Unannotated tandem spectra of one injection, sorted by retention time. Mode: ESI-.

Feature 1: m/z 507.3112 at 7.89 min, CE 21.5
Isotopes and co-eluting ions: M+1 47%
507.311 : 999 | 489.303 : 31 | 465.303 : 18 | 343.191 : 25 | 331.193 : 75 | 163.112 : 27 | 59.012 : 40

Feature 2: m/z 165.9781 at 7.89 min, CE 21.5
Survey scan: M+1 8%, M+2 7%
165.978 : 999 | 134.006 : 10 | 69.099 : 21 | 69.095 : 22 | 57.974 : 8

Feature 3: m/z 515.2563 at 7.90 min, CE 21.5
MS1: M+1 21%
487.337 : 50 | 163.032 : 156 | 112.984 : 999 | 68.994 : 104

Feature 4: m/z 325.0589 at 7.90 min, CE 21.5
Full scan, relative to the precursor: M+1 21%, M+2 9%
325.059 : 999 | 319.367 : 14 | 279.233 : 15 | 175.865 : 15 | 163.033 : 171 | 162.025 : 327 | 161.016 : 18

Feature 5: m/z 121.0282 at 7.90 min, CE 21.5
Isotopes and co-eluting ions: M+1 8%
121.028 : 999 | 94.028 : 47 | 74.900 : 19

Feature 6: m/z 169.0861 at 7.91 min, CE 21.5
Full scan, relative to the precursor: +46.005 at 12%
169.086 : 382 | 125.096 : 999 | 125.060 : 71 | 123.080 : 44 | 71.049 : 67

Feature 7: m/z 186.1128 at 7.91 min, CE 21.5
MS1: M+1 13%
186.113 : 999 | 158.892 : 194 | 142.897 : 168 | 125.096 : 598 | 69.079 : 84 | 69.075 : 470

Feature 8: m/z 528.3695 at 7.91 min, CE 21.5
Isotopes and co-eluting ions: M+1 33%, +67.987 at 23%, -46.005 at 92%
311.713 : 171 | 264.197 : 999 | 235.263 : 126 | 235.144 : 153 | 234.842 : 125 | 198.826 : 144 | 197.117 : 131 | 165.028 : 188 | 163.033 : 310 | 50.909 : 124

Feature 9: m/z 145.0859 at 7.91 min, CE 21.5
116.919 : 113 | 115.919 : 999 | 100.932 : 376 | 99.924 : 51

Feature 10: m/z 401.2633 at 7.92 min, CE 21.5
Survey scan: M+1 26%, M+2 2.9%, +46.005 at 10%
401.263 : 999 | 373.268 : 189 | 163.033 : 300 | 162.024 : 27 | 147.055 : 41

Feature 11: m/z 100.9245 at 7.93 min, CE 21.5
100.966 : 8 | 100.932 : 999 | 100.925 : 278 | 100.902 : 7 | 99.924 : 327

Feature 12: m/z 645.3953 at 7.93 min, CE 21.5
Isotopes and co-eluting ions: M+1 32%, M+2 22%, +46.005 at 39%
645.394 : 999 | 617.400 : 22 | 515.177 : 20 | 407.165 : 163 | 389.155 : 113 | 361.159 : 23 | 333.129 : 53 | 305.133 : 18 | 287.122 : 140 | 260.920 : 17 | 163.033 : 232 | 158.974 : 30 | 157.968 : 21 | 147.055 : 30 | 112.984 : 63 | 68.983 : 395 | 68.979 : 74

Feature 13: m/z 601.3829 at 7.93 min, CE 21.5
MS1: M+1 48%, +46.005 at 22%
163.033 : 999 | 112.984 : 98

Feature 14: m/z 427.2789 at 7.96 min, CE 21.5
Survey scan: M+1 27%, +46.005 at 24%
427.279 : 999 | 399.284 : 177 | 217.997 : 15 | 163.033 : 295 | 162.025 : 37 | 147.055 : 37 | 111.066 : 15

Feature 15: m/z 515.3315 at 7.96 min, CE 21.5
515.331 : 999 | 487.336 : 112 | 322.290 : 36 | 244.239 : 30 | 163.033 : 294 | 147.055 : 40 | 112.984 : 639 | 99.925 : 28 | 69.920 : 325 | 68.994 : 86 | 54.994 : 30

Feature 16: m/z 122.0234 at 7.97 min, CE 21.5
122.023 : 999 | 94.028 : 360 | 53.914 : 60

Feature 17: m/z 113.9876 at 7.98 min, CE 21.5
113.988 : 232 | 97.930 : 363 | 69.998 : 981 | 68.994 : 999

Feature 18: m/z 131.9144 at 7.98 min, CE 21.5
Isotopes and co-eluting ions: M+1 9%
115.919 : 999 | 100.932 : 65 | 99.924 : 73

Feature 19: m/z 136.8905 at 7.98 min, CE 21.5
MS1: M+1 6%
136.891 : 999 | 93.033 : 259 | 88.998 : 21 | 68.945 : 22

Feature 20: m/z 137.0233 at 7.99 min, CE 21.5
137.023 : 540 | 107.881 : 49 | 93.033 : 515 | 90.922 : 52 | 69.073 : 215 | 69.069 : 999

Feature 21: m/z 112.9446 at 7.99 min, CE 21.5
68.994 : 999

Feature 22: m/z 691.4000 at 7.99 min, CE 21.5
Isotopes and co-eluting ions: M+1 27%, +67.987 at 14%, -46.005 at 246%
645.395 : 999 | 407.168 : 77 | 389.157 : 102 | 163.033 : 142 | 158.975 : 185 | 115.919 : 91 | 111.030 : 50 | 80.990 : 55 | 66.019 : 48 | 53.962 : 44

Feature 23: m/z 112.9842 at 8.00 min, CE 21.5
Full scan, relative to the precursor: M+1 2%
112.984 : 92 | 68.994 : 999

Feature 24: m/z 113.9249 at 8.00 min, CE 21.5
113.925 : 999 | 97.930 : 127 | 69.998 : 312 | 68.994 : 359

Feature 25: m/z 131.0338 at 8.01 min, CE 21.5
131.034 : 94 | 113.925 : 999 | 99.924 : 310 | 99.918 : 49 | 98.938 : 69 | 87.044 : 296 | 85.064 : 155 | 67.058 : 50 | 66.997 : 45

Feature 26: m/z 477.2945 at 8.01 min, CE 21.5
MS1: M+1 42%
477.293 : 51 | 163.033 : 999 | 68.972 : 222

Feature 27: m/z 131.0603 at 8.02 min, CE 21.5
131.060 : 999 | 113.925 : 581 | 99.924 : 209 | 98.938 : 33 | 87.044 : 129 | 85.064 : 74

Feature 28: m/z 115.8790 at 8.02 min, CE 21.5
115.879 : 63 | 99.924 : 999 | 69.114 : 188

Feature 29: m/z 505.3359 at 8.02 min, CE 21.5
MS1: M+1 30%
505.336 : 999 | 443.970 : 20 | 374.187 : 26 | 309.304 : 20 | 177.967 : 21 | 163.033 : 38 | 88.896 : 22 | 86.954 : 20 | 71.039 : 100

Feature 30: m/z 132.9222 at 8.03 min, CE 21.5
132.922 : 198 | 116.920 : 42 | 115.919 : 999 | 100.932 : 89

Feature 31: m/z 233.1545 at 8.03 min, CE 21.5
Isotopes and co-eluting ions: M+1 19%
233.154 : 999 | 163.032 : 10 | 159.065 : 10 | 97.064 : 10 | 94.983 : 7 | 83.048 : 6 | 71.014 : 7 | 70.920 : 11 | 70.916 : 41 | 55.064 : 7 | 54.957 : 7

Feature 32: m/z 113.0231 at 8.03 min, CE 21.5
68.994 : 999

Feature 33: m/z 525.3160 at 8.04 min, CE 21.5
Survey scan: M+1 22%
271.091 : 159 | 253.217 : 65 | 163.033 : 999 | 162.025 : 87

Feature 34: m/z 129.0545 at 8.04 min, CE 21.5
129.054 : 356 | 99.924 : 999 | 85.028 : 499 | 84.984 : 357 | 84.937 : 231 | 83.018 : 228 | 81.966 : 224 | 50.924 : 200

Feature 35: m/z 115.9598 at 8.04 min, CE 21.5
115.958 : 52 | 99.924 : 999 | 71.003 : 96

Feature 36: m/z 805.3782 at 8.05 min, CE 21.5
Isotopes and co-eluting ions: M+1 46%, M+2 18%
158.974 : 999 | 115.919 : 450 | 100.932 : 152

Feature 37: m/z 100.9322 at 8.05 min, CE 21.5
100.963 : 7 | 100.932 : 999 | 100.925 : 242 | 100.898 : 7 | 99.924 : 276

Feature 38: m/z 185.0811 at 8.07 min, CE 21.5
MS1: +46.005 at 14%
185.081 : 574 | 156.894 : 999 | 141.905 : 61 | 141.091 : 761 | 140.899 : 696 | 140.867 : 74 | 125.096 : 205 | 123.080 : 57 | 97.064 : 84 | 74.915 : 52 | 69.969 : 52

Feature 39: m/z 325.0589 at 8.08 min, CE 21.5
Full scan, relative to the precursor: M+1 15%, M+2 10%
325.059 : 999 | 279.234 : 16 | 163.032 : 157 | 162.025 : 310

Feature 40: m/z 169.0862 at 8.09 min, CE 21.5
169.086 : 345 | 125.096 : 999 | 125.060 : 123 | 97.064 : 44 | 71.049 : 91

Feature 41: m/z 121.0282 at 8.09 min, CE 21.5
121.028 : 999 | 94.028 : 46 | 69.048 : 469 | 69.044 : 124

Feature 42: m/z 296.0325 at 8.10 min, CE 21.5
296.032 : 999 | 277.216 : 46 | 190.860 : 33 | 54.075 : 35

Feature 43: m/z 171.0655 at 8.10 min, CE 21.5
171.066 : 349 | 127.111 : 170 | 127.075 : 999 | 105.931 : 84 | 69.979 : 87

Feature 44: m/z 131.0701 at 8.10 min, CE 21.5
131.070 : 320 | 113.925 : 999 | 113.023 : 54 | 99.924 : 443 | 98.938 : 86 | 87.044 : 249 | 85.065 : 168

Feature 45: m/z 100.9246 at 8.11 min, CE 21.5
100.925 : 999 | 83.929 : 20 | 68.946 : 184 | 68.941 : 94

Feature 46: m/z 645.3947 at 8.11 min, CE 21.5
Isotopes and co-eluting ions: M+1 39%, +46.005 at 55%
645.395 : 999 | 617.397 : 26 | 586.100 : 10 | 407.165 : 117 | 389.154 : 156 | 388.244 : 9 | 361.161 : 16 | 344.272 : 9 | 333.128 : 80 | 332.317 : 9 | 305.134 : 16 | 287.122 : 141 | 255.233 : 18 | 219.059 : 13 | 165.028 : 17 | 163.033 : 218 | 158.975 : 16 | 147.055 : 38

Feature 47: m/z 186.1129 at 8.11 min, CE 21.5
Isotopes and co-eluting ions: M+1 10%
186.113 : 999 | 169.086 : 30 | 158.892 : 209 | 142.897 : 149 | 142.095 : 29 | 141.904 : 33 | 139.889 : 27 | 125.096 : 599 | 58.003 : 24

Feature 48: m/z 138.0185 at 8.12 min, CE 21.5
138.018 : 999 | 108.021 : 87 | 102.925 : 35 | 58.088 : 32

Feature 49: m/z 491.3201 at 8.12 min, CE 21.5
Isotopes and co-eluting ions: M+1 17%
491.320 : 999 | 398.861 : 8 | 394.425 : 7 | 329.078 : 8 | 298.868 : 9 | 250.022 : 6 | 193.926 : 13 | 163.033 : 27 | 142.927 : 8

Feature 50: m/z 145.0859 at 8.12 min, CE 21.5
116.920 : 93 | 115.919 : 999 | 101.932 : 70 | 100.932 : 648 | 99.924 : 61

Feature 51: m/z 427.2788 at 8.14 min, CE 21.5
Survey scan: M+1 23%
427.279 : 999 | 399.284 : 169 | 163.033 : 336 | 162.025 : 26 | 147.055 : 42

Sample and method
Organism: Solanum lycopersicum
Instrument: Thermo Q Exactive Plus Orbitrap
This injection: strain: Moneymaker; treatment: control (no waterlogging); method: C30 reversed phase, negative mode; material: roots; extract: isopropanol/chloroform/methanol lipid extraction; chromatography: Reversed phase; Thermo Accucore C30 (150 x 2.1mm,2.6um)
Dataset: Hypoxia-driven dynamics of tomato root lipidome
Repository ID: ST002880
